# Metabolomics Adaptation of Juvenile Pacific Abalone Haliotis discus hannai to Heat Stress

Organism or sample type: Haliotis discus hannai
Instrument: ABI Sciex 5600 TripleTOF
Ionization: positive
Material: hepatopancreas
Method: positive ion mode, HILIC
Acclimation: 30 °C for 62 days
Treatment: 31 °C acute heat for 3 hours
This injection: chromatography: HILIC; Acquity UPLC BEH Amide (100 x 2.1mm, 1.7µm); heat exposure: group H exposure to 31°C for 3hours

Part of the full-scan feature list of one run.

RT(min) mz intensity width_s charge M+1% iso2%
3.50 475.323 2.4e4 8 1 30 6
3.51 159.032 2.3e4 64 - - -
3.53 264.144 4.9e4 12 - - -
3.53 146.116 4.2e4 3 1 10 -
3.54 152.055 8.7e4 5 1 6 -
3.54 256.048 4.5e4 4 - - -
3.56 315.151 2.5e4 3 - - -
3.58 160.132 6.7e4 3 1 8 -
3.58 546.281 6.5e4 3 1 29 7
3.58 373.243 4.1e4 3 1 21 -
3.58 577.342 3.1e4 3 1 33 8
3.60 280.154 1.2e5 3 1 13 -
3.60 544.266 5.7e4 3 1 25 -
3.60 249.143 2.9e4 3 - - -
3.62 453.342 5.8e4 42 1 28 -
3.62 371.264 3.1e4 40 1 22 -
3.62 256.047 2.6e4 4 - - -
3.63 198.147 2.4e4 37 1 12 -
3.63 158.026 2.3e4 3 - - -
3.65 319.165 2.2e5 3 - - -
3.66 246.170 1.5e6 3 1 11 1
3.69 621.302 3.1e5 3 1 30 4
3.69 361.272 2.3e5 3 1 25 -
3.69 127.097 1.6e5 13 - - -
3.69 603.288 6.2e4 4 1 28 7
3.69 638.326 6.1e4 3 1 34 8
3.69 643.282 2.6e4 3 1 36 -
3.70 154.052 1.1e6 3 1 4 -
3.70 307.097 1.5e5 3 1 12 -
3.70 353.093 7.9e4 3 1 18 32
3.70 176.034 7.9e4 4 1 5 4
3.70 329.079 7.8e4 3 1 11 -
3.70 280.142 7.6e4 4 1 12 6
3.70 482.125 6.4e4 3 - - -
3.70 651.135 3.2e4 3 1 20 23
3.70 635.169 2.9e4 3 - - -
3.71 200.047 2.8e5 4 1 10 35
3.71 150.076 4.4e4 5 1 9 -
3.71 302.217 2.9e4 3 1 17 -
3.71 192.008 2.6e4 4 - - -
3.72 619.285 9.5e4 3 1 30 -
3.72 359.256 5.9e4 3 - - -
3.72 372.236 4.1e4 3 1 25 -
3.72 233.148 2.3e4 5 1 10 -
3.72 636.310 2.2e4 3 1 36 -
3.73 472.286 2.5e4 2 1 23 -
3.74 168.069 3.2e4 3 - - -
3.78 160.097 1.2e5 3 1 7 -
3.78 112.049 3.5e4 4 - - -
3.78 244.092 2.6e4 4 1 12 -
3.79 325.758 3.3e4 4 2 37 -
3.80 621.302 4.9e4 3 1 30 10
3.80 603.291 4.2e4 3 1 30 -
3.82 146.117 5.2e4 3 1 8 -
3.82 168.065 2.6e4 3 1 10 -
3.85 302.195 2.4e4 5 1 17 3
3.87 227.175 1.3e5 27 1 12 -
3.87 215.175 4.6e4 23 1 13 -
3.88 124.086 3.2e4 8 1 7 -
3.92 266.671 4.0e4 4 2 26 -
3.93 336.739 1.5e5 4 2 32 -
3.94 184.063 4.8e4 3 1 6 -
3.97 120.081 5.0e5 3 1 7 -
3.97 166.085 2.2e5 4 - - -
3.97 264.125 6.6e4 3 1 13 4
3.97 103.053 3.6e4 4 - - -
3.98 232.154 2.7e5 4 1 12 1
3.98 188.070 1.0e5 3 1 11 -
4.04 132.101 2.4e5 6 1 7 -
4.04 160.095 3.5e4 4 1 10 -
4.05 155.080 2.3e4 3 - - -
4.06 260.052 4.2e4 5 1 9 8
4.08 244.079 6.5e5 3 1 7 1
4.08 204.085 1.4e5 4 1 11 2
4.08 222.097 1.3e5 4 1 9 2
4.08 186.075 6.4e4 4 1 9 -
4.08 465.167 4.6e4 3 1 17 4
4.08 168.065 2.7e4 4 1 8 -
4.09 306.080 1.8e5 4 1 11 1
4.09 86.096 1.4e5 4 1 5 -
4.10 152.055 2.7e5 3 1 5 -
4.10 284.098 1.6e5 3 1 10 1
4.10 322.054 4.5e4 5 1 12 7
4.10 589.169 3.6e4 3 1 26 -
4.11 158.117 1.2e6 3 1 6 1
4.11 287.206 7.7e4 3 1 14 -
4.13 252.654 5.4e4 3 2 27 -
4.14 130.096 6.1e4 4 1 5 -
4.14 70.065 3.1e4 7 - - -
4.18 104.107 1.1e6 3 1 4 -
4.18 140.037 2.6e5 2 1 3 4
4.18 247.176 5.8e4 3 - - -
4.19 221.185 2.6e5 3 1 12 -
4.19 132.101 1.1e5 8 1 7 -
4.19 249.179 4.4e4 2 - - -
4.20 144.101 8.8e4 10 - - -
4.22 118.086 1.5e7 6 1 4 -
4.22 235.165 8.4e6 5 1 10 1
4.22 352.243 1.3e6 4 1 17 3
4.22 469.321 8.4e5 4 1 22 4
4.22 586.400 2.8e5 3 1 28 6
4.22 703.479 9.4e4 4 1 40 9
4.22 937.632 3.7e4 4 1 44 11
4.22 1054.714 3.5e4 3 1 62 -
4.22 117.729 3.3e4 6 - - -
4.22 1171.791 2.4e4 3 2 98 -
4.23 820.560 3.8e4 3 1 35 13
4.23 429.756 2.7e4 6 2 42 -
4.24 261.180 4.8e4 8 1 15 -
4.26 254.139 4.1e4 6 - - -
4.26 195.599 2.7e4 6 2 31 -
4.27 491.303 1.3e5 7 1 24 6
4.27 374.224 4.7e4 7 1 21 3
4.27 86.096 3.9e4 4 - - -
4.27 371.216 3.5e4 7 2 35 -
4.27 312.675 2.8e4 4 2 30 -
4.28 273.120 3.8e4 7 1 11 -
4.28 333.131 2.4e4 7 1 14 -
4.28 317.155 2.4e4 4 1 15 13
4.29 257.146 3.0e5 10 1 12 2
4.29 140.067 9.6e4 11 1 6 -
4.30 216.053 3.7e4 7 - - -
4.30 156.041 3.7e4 11 1 6 11
4.34 124.086 2.9e4 3 - - -
4.35 218.138 1.7e6 3 1 10 2
4.35 335.216 1.8e5 3 1 19 4
4.37 98.974 2.6e4 19 - - -
4.38 247.175 2.7e5 9 1 12 -
4.38 246.191 3.4e4 10 - - -
4.39 296.082 5.3e4 3 - - -
4.40 179.003 3.3e5 4 1 5 -
4.40 150.057 2.5e4 4 1 4 -
4.41 204.085 2.5e4 4 - - -
4.42 130.096 4.5e4 8 1 6 -
4.43 216.042 3.2e4 3 - - -
4.46 255.132 1.0e5 4 1 16 -
4.46 277.115 8.3e4 5 1 11 -
4.47 138.055 3.9e6 4 1 6 -
4.47 275.101 1.6e5 3 1 16 -
4.47 297.084 7.2e4 3 1 16 -
4.47 160.036 5.4e4 4 1 6 -
4.47 267.144 5.4e4 4 - - -
4.47 94.064 3.3e4 4 1 11 -
4.47 152.069 2.7e4 2 - - -
4.50 238.639 1.4e5 4 2 23 -
4.52 124.086 2.5e4 6 - - -
4.54 215.174 3.0e4 7 1 16 -
4.55 227.174 7.5e4 7 1 17 -
4.55 750.303 3.3e4 5 1 47 14
4.58 453.341 4.6e4 9 1 29 -
4.59 148.096 3.6e5 3 - - -
4.61 160.095 2.6e4 7 1 10 -
4.64 773.074 2.3e4 7 - - -
4.66 126.022 3.6e6 5 1 2 4
4.66 376.049 2.1e5 5 1 11 16
4.66 108.011 1.6e5 6 - - -
4.66 252.037 4.0e4 6 - - -
4.66 518.089 3.8e4 5 1 15 22
4.66 955.642 2.3e4 4 2 68 -
4.67 501.065 7.5e5 5 1 12 17
4.67 626.078 6.9e5 4 1 18 25
4.67 251.036 6.4e5 5 1 6 10
4.67 751.092 2.3e5 4 1 26 26
4.67 876.108 2.2e5 4 1 29 33
4.67 1018.150 1.6e5 4 1 40 42
4.67 1143.163 1.6e5 4 1 48 55
4.67 697.099 8.8e4 4 1 56 26
4.67 768.118 8.0e4 4 2 46 -
4.67 688.585 6.3e4 4 2 42 -
4.67 634.590 5.7e4 4 1 65 16
4.67 143.047 5.6e4 4 - - -
4.67 759.606 4.9e4 4 1 70 24
4.67 822.115 4.7e4 4 2 52 -
4.67 893.134 4.5e4 4 1 48 36
4.67 689.584 4.5e4 4 1 26 -
4.67 884.621 4.2e4 4 2 56 -
4.67 1001.122 4.0e4 4 1 50 45
4.67 947.128 3.8e4 4 2 57 -
4.67 697.599 3.6e4 4 2 138 -
4.67 1009.634 3.4e4 4 1 82 -
4.67 1080.655 3.2e4 3 1 99 46
4.67 813.602 2.9e4 4 2 50 -
4.67 136.074 2.8e4 4 - - -
4.67 814.600 2.4e4 3 1 38 -
4.67 1146.158 2.3e4 4 1 77 23
4.67 831.626 2.3e4 3 1 41 -
4.68 182.079 5.1e4 4 1 7 -
4.68 165.053 2.9e4 4 1 10 -
4.70 72.080 5.3e4 4 1 4 -
4.71 259.164 1.7e5 5 - - -
4.71 104.070 1.1e5 3 1 6 -
4.71 229.153 8.4e4 3 1 13 -
4.71 358.232 5.4e4 3 1 19 3
4.71 372.247 4.2e4 5 1 23 3
4.71 380.213 2.4e4 3 1 27 -
4.73 118.086 6.3e5 5 1 5 -
4.73 281.146 9.2e4 9 1 12 -
4.73 485.331 8.7e4 3 1 28 6
4.73 507.313 6.4e4 3 1 28 4
4.73 247.176 2.7e4 7 1 11 -
4.73 130.096 2.5e4 13 1 7 -
4.76 237.159 1.2e6 4 1 12 1
4.77 241.155 6.9e5 4 1 12 2
4.77 260.652 2.2e4 4 2 40 -
4.78 204.123 2.7e6 4 1 7 1
4.78 162.112 2.4e5 4 1 8 1
4.78 145.048 4.4e4 4 1 8 -
4.78 85.027 2.3e4 4 - - -
4.79 157.096 5.9e4 3 1 7 -
4.79 752.318 3.7e4 5 1 54 20
4.79 262.164 2.8e4 3 1 18 -
4.80 137.069 4.6e4 3 - - -
4.80 155.080 3.9e4 3 - - -
4.83 227.175 9.2e4 10 1 13 -
4.83 453.341 4.1e4 14 1 30 -
4.83 409.254 3.7e4 3 - - -
4.83 260.167 2.3e4 8 - - -
4.83 198.147 2.2e4 8 1 14 -
4.84 245.149 1.1e5 6 1 15 -
4.84 267.130 6.4e4 4 1 12 -
4.85 363.125 1.0e5 3 1 14 -
4.85 516.251 5.3e4 13 - - -
4.85 239.174 4.0e4 4 1 16 -
4.85 471.315 2.8e4 4 1 26 -
4.85 140.067 2.5e4 5 - - -
4.86 379.099 3.6e4 4 - - -
4.87 116.070 7.8e5 4 1 5 -
4.87 70.065 4.1e5 4 1 4 -
4.87 215.175 3.0e4 9 - - -
4.90 362.085 3.5e4 4 - - -
4.91 174.123 5.4e4 3 1 8 4
4.91 193.019 5.4e4 4 1 6 -
4.91 297.120 4.0e4 6 1 14 10
4.91 310.173 3.3e4 3 1 18 -
4.91 148.096 2.3e4 4 - - -
4.92 124.086 3.6e4 8 1 7 -
4.93 145.107 4.0e4 4 1 6 -
4.93 491.296 3.9e4 12 1 24 -
4.99 156.041 4.8e4 8 1 6 8
4.99 94.929 4.3e4 6 - - -
4.99 330.816 2.5e4 5 1 3 -
5.00 176.874 6.1e5 5 1 1 19
5.00 136.939 9.0e4 4 1 2 14
5.00 314.786 5.7e4 6 1 3 34
5.00 234.916 5.1e4 3 1 4 22
5.00 232.840 3.1e4 7 - - -
5.00 290.882 2.3e4 4 1 5 33
5.00 414.741 2.3e4 6 - - -
5.04 265.130 3.8e4 10 1 14 -
5.04 253.130 2.6e4 11 - - -
5.05 162.111 6.4e4 3 1 7 -
5.05 248.147 4.7e4 3 1 13 -
5.06 189.122 2.9e5 3 1 7 1
5.06 227.078 9.9e4 3 - - -
5.06 130.050 8.3e4 3 1 6 -
5.06 308.195 2.7e4 4 1 18 -
5.06 127.049 2.5e4 6 - - -
5.07 218.137 6.7e4 4 1 13 -
5.08 297.119 3.2e4 9 1 15 9
5.08 70.065 2.4e4 8 - - -
5.10 338.072 2.4e4 7 1 17 -
5.11 118.086 4.5e5 13 1 4 -
5.13 230.094 3.3e4 3 - - -
5.16 258.100 1.2e5 3 - - -
5.16 245.148 3.5e4 8 - - -
5.16 296.055 3.1e4 3 - - -
5.16 224.623 2.9e4 5 - - -
5.17 236.149 8.9e6 4 1 9 1
5.17 274.104 4.8e5 4 - - -
5.17 509.244 6.7e4 3 1 23 -
5.17 311.216 3.5e4 3 - - -
5.17 340.122 3.3e4 5 1 21 -
5.17 276.102 3.0e4 4 - - -
5.17 365.238 2.4e4 4 - - -
5.18 228.177 2.4e4 23 - - -
5.18 262.144 2.3e4 3 1 12 -
5.21 453.341 5.6e4 23 1 29 -
5.21 372.247 3.1e4 23 1 31 -
5.21 244.200 2.4e4 7 - - -
5.22 259.164 1.6e5 24 1 13 -
5.22 245.106 1.0e5 3 1 12 5
5.22 128.070 4.7e4 18 1 8 -
5.22 490.234 4.2e4 4 1 27 -
5.22 100.074 4.0e4 5 - - -
5.22 241.153 3.7e4 26 - - -
5.22 174.086 2.9e4 5 - - -
5.22 152.072 2.8e4 4 - - -
5.22 184.089 2.5e4 4 1 11 -
5.23 283.061 3.8e4 4 1 13 13
5.24 146.116 1.4e5 3 1 10 -
5.24 249.081 4.9e4 4 1 9 -
5.27 143.081 3.2e6 3 1 5 -
5.27 97.075 9.3e4 3 - - -
5.28 160.095 3.7e4 3 1 13 -
5.29 215.174 4.7e4 23 - - -
5.29 145.096 2.8e4 16 - - -
5.30 371.263 4.2e4 23 - - -
5.30 198.147 3.8e4 19 - - -
5.30 245.148 3.1e4 12 - - -
5.30 175.106 2.5e4 3 - - -
5.32 216.079 1.3e5 5 1 10 6
5.33 227.175 1.6e5 23 - - -
5.33 129.064 6.8e4 4 - - -
5.35 170.117 6.4e4 4 1 8 -
5.36 187.106 3.1e4 5 - - -
5.40 110.026 4.1e4 3 - - -
5.41 155.080 8.6e4 4 - - -
5.44 469.094 7.2e4 3 1 16 8
5.44 90.054 4.9e4 4 - - -
5.44 198.148 2.3e4 3 - - -
5.46 144.101 3.2e5 3 - - -
5.46 453.120 8.3e4 5 1 18 3
5.46 281.146 2.8e4 11 1 16 -
5.46 135.046 2.2e4 3 - - -
5.47 167.077 3.2e4 6 - - -
5.49 249.156 3.2e4 6 1 16 -
5.49 237.156 2.5e4 6 1 12 -
5.50 128.953 7.8e5 6 1 1 1
5.50 400.901 2.2e4 6 1 7 -
5.51 268.999 4.2e5 4 1 6 1
5.51 186.995 3.1e5 4 1 4 -
5.51 226.987 1.7e5 4 1 4 1
5.51 292.959 1.6e5 4 1 6 -
5.51 104.992 1.4e5 4 1 2 -
5.51 250.948 1.2e5 4 1 3 -
5.51 374.961 9.4e4 4 1 7 -
5.51 398.923 9.2e4 4 1 6 -
5.51 316.919 9.2e4 5 1 5 -
5.51 332.952 7.1e4 4 1 7 -
5.51 456.963 6.7e4 4 1 10 -
5.51 144.984 5.9e4 4 - - -
5.51 433.003 5.7e4 3 1 11 -
5.51 480.925 5.1e4 4 1 10 -
5.51 538.967 5.0e4 3 1 12 -
5.51 562.928 4.1e4 4 1 12 -
5.51 414.952 3.1e4 4 - - -
5.51 515.005 3.1e4 3 1 16 -
5.51 351.000 3.0e4 4 - - -
5.51 496.957 2.8e4 4 1 13 -
5.51 644.931 2.8e4 3 1 13 -
5.51 422.884 2.7e4 5 1 8 -
5.51 210.956 2.4e4 4 - - -
5.51 620.968 2.3e4 3 1 16 -
5.51 438.914 2.2e4 4 1 8 -
5.53 234.916 1.0e5 7 1 3 2
5.53 274.910 5.4e4 6 - - -
5.53 318.898 3.8e4 7 1 5 -
5.53 168.944 3.4e4 7 - - -
5.53 340.881 2.8e4 6 1 4 -
5.53 402.881 2.6e4 7 - - -
5.53 154.083 2.5e4 4 - - -
5.54 332.037 3.2e4 5 - - -
5.56 132.101 1.0e6 5 1 6 -
5.56 211.143 2.4e5 5 1 12 1
5.56 310.055 3.0e4 6 1 11 -
5.56 184.093 2.6e4 4 1 9 -
5.58 162.112 4.6e6 5 1 6 1
5.58 475.324 3.4e4 17 1 32 11
5.58 102.090 3.0e4 4 - - -
5.58 270.062 2.7e4 6 1 11 5
5.59 103.038 3.2e4 5 - - -
5.60 393.245 2.5e4 6 - - -
5.61 327.078 9.4e5 5 1 9 -
5.61 159.076 6.8e4 3 1 6 -
5.61 247.138 6.4e4 3 1 11 -
5.62 146.091 1.0e5 4 1 6 5
5.62 203.137 3.1e4 3 1 8 -
5.62 167.077 2.7e4 10 - - -
5.63 144.101 6.6e4 3 - - -
5.63 245.148 3.8e4 5 1 15 -
5.64 329.057 1.2e6 5 1 9 2
5.64 351.037 4.7e4 6 - - -
5.65 195.076 7.5e4 4 1 12 -
5.66 187.108 4.8e5 3 1 8 -
5.66 201.122 4.6e4 3 1 11 -
5.68 486.315 2.6e4 3 1 26 -
5.70 182.091 6.7e4 4 1 10 -
5.70 281.146 3.1e4 11 1 18 -
5.71 395.212 4.4e4 3 1 19 -
5.74 118.086 2.7e5 9 1 5 -
5.74 227.174 1.4e5 11 - - -
5.75 190.143 5.0e5 5 1 8 1
5.75 90.054 2.3e4 4 - - -
5.77 373.232 9.0e4 4 1 22 4
5.79 325.043 2.6e5 3 1 8 -
5.79 493.081 9.4e4 3 1 17 4
5.79 213.014 3.6e4 3 - - -
5.79 471.098 3.4e4 3 1 19 -
5.79 347.025 2.2e4 3 - - -
5.81 229.154 7.4e4 4 1 12 -
5.82 217.129 6.1e4 3 1 13 -
5.82 247.164 3.8e4 4 1 13 -
5.82 208.116 2.4e4 4 - - -
5.84 393.019 6.2e4 3 1 10 5
5.88 236.149 3.1e5 3 1 10 1
5.88 130.050 2.0e5 4 1 5 -
5.88 260.149 1.4e5 3 - - -
5.88 147.075 1.0e5 3 - - -
5.88 248.021 7.3e4 3 1 9 -
5.88 84.044 5.3e4 4 1 4 -
